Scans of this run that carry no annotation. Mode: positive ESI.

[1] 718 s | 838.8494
226.951 (999), 702.860 (250), 566.886 (199), 430.910 (192), 158.965 (185), 634.874 (146), 362.932 (128), 498.897 (104), 703.503 (87), 836.734 (77), 702.973 (76), 704.511 (76), 499.905 (70), 762.362 (70)

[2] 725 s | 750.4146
709.380 (999), 711.381 (544), 710.385 (378), 712.383 (218), 713.387 (70), 747.504 (51), 226.953 (49), 746.849 (37), 750.411 (33), 747.846 (32), 693.345 (25), 430.913 (22), 748.503 (22)

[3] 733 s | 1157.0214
494.567 (999), 495.572 (371), 226.953 (148), 1157.017 (104), 496.578 (94), 430.920 (48), 686.427 (46), 490.314 (38), 498.899 (35), 685.445 (33), 256.081 (32), 753.415 (31), 379.909 (30), 821.318 (29)

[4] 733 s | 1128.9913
466.535 (999), 467.540 (404), 226.951 (212), 430.913 (96), 1128.990 (94), 384.315 (86), 362.928 (69), 158.963 (63), 468.542 (61), 498.914 (56), 677.422 (45), 685.441 (45), 352.907 (44), 686.433 (44)

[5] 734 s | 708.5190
495.269 (999), 708.514 (950), 551.331 (868), 663.454 (822), 496.269 (459), 664.457 (443), 552.332 (310), 439.204 (274), 607.395 (267), 440.208 (156), 665.457 (144), 497.275 (139), 608.399 (118), 609.398 (83)

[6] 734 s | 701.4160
701.411 (999), 226.953 (746), 430.915 (727), 158.965 (450), 362.926 (320), 498.904 (191), 566.892 (117), 289.117 (101), 591.385 (99), 699.585 (86), 479.250 (80), 345.168 (77), 636.569 (74), 276.175 (70)

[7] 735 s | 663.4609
663.457 (999), 495.268 (353), 607.393 (303), 439.206 (207), 608.396 (170), 551.332 (138), 496.270 (110), 383.141 (82), 440.209 (77), 661.468 (50), 497.277 (36), 430.918 (33), 226.951 (29), 552.332 (29)

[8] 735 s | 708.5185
495.267 (999), 663.453 (719), 551.329 (671), 708.514 (594), 496.272 (413), 552.332 (366), 664.458 (358), 439.205 (274), 607.392 (203), 440.210 (165), 665.458 (98), 383.144 (92), 497.277 (85), 327.085 (75)

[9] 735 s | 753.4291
685.437 (999), 686.442 (473), 709.382 (338), 710.386 (236), 711.384 (220), 687.443 (149), 712.387 (147), 753.422 (87), 713.390 (36), 94.065 (33), 226.952 (32), 693.350 (32), 688.441 (31), 726.480 (30)

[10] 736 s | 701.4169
701.408 (999), 430.917 (579), 226.953 (557), 158.965 (417), 362.925 (332), 431.912 (140), 498.901 (120), 685.431 (114), 479.258 (112), 463.114 (101), 566.895 (91), 634.871 (88), 185.133 (82), 225.140 (75)

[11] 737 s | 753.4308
685.602 (999), 686.606 (544), 709.554 (259), 711.554 (246), 687.608 (157), 712.552 (89), 710.557 (73), 711.679 (30), 751.685 (25), 690.235 (24), 702.590 (22), 688.604 (22), 713.554 (22)

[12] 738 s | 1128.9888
467.650 (999), 227.007 (514), 363.021 (195), 685.615 (162), 448.020 (157), 468.653 (157), 466.873 (133), 172.156 (114), 261.191 (112), 222.033 (107), 1060.193 (102), 466.431 (97), 468.006 (97), 80.947 (95)

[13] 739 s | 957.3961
227.063 (999), 295.081 (505), 159.044 (436), 685.760 (429), 290.327 (133), 686.770 (133), 243.048 (129), 431.120 (122), 821.802 (118), 703.196 (94), 587.712 (93), 298.271 (91), 251.007 (89), 231.130 (80)

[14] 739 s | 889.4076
227.063 (999), 159.043 (204), 685.764 (136), 776.909 (136), 225.254 (124), 686.767 (112), 160.047 (110), 886.177 (104), 192.135 (98), 175.030 (96), 229.062 (94), 437.415 (92), 228.070 (90), 519.625 (88)

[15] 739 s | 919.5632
685.766 (999), 832.944 (504), 261.257 (449), 901.976 (426), 263.251 (412), 227.057 (394), 551.597 (362), 565.514 (353), 244.057 (348), 295.083 (344), 504.501 (330), 686.775 (321), 363.117 (307), 495.505 (307)

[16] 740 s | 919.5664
227.061 (999), 832.950 (993), 901.979 (911), 591.541 (730), 833.953 (654), 685.764 (549), 477.499 (467), 503.494 (426), 600.356 (397), 686.765 (391), 363.102 (386), 244.056 (362), 859.948 (356), 831.966 (345)

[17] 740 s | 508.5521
464.755 (999), 225.993 (977), 363.945 (931), 463.382 (931), 505.754 (931), 227.061 (840), 293.937 (840), 355.079 (818), 428.512 (818), 501.786 (818), 179.942 (795), 506.662 (795), 506.804 (636), 506.748 (590)

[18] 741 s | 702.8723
227.061 (999), 431.123 (572), 159.041 (374), 363.102 (291), 499.144 (192), 228.067 (163), 663.774 (144), 567.165 (139), 432.122 (137), 591.673 (132), 431.177 (102), 495.503 (93), 325.195 (81), 364.117 (76)

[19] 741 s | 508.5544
506.809 (999), 506.773 (796), 171.146 (695), 506.725 (695), 399.983 (550), 498.993 (536), 375.397 (521), 467.785 (521), 227.059 (507)

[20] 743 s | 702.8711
431.122 (999), 227.060 (477), 363.102 (399), 567.163 (279), 499.143 (227), 159.040 (222), 432.123 (96), 663.782 (85), 295.078 (75), 495.502 (68), 228.061 (56), 568.176 (54), 433.124 (53), 607.666 (53)

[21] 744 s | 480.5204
478.729 (999), 478.770 (832), 244.058 (745), 393.306 (480), 439.165 (460), 254.257 (431), 289.298 (421), 349.154 (421), 478.668 (421), 315.274 (411), 428.372 (411), 439.356 (411), 371.185 (402), 243.044 (382)

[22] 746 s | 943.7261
466.757 (999), 941.987 (243), 831.988 (177), 941.130 (177), 467.759 (175), 227.060 (170), 431.118 (157), 499.143 (157), 703.206 (157), 942.150 (148), 174.922 (139), 363.096 (137), 699.606 (137), 700.620 (128)

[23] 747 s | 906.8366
227.061 (999), 903.998 (588), 771.224 (547), 635.178 (530), 499.141 (510), 363.102 (484), 904.998 (372), 567.154 (354), 431.122 (298), 159.039 (269), 703.203 (269), 839.250 (190), 772.231 (144), 494.811 (124)

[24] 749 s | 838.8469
227.061 (999), 703.194 (717), 567.161 (590), 159.041 (352), 363.101 (294), 431.121 (289), 568.169 (171), 295.079 (165), 635.186 (141), 499.141 (136), 229.063 (123), 175.209 (115), 364.112 (96), 243.050 (86)

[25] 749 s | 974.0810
494.804 (999), 466.759 (454), 227.062 (381), 703.195 (359), 495.808 (315), 363.101 (231), 467.765 (215), 431.118 (181), 839.247 (176), 496.813 (147), 840.262 (114), 771.216 (86), 971.209 (81), 295.076 (78)

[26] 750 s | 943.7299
466.758 (999), 467.765 (497), 227.060 (438), 431.119 (224), 941.152 (191), 941.980 (165), 699.616 (123), 363.103 (120), 832.973 (117), 942.121 (92), 567.168 (81), 699.678 (78), 538.492 (76), 278.313 (71)

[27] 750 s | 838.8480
227.061 (999), 431.120 (362), 159.041 (328), 229.067 (312), 567.164 (307), 703.206 (223), 499.140 (205), 635.173 (198), 363.103 (178), 295.081 (125), 771.222 (111), 568.156 (109), 146.184 (91), 262.241 (84)

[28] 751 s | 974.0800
494.803 (999), 227.061 (356), 495.804 (355), 466.759 (330), 363.102 (160), 703.198 (133), 467.760 (114), 496.813 (88), 772.230 (82), 431.122 (80), 351.277 (76), 468.763 (76), 499.154 (75), 839.240 (72)

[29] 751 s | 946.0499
466.759 (999), 467.762 (693), 944.174 (195), 227.061 (175), 499.139 (152), 468.767 (139), 159.040 (135), 640.767 (116), 685.751 (115), 943.011 (103), 674.200 (98), 465.764 (94), 564.564 (90), 831.977 (90)

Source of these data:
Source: Cyanobacteria
Mass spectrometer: maXis
Preparation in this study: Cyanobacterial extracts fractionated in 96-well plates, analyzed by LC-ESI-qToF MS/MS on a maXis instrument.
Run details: method: LC-ESI-qToF MS/MS, maXis
Data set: Cyanobacteria
Repository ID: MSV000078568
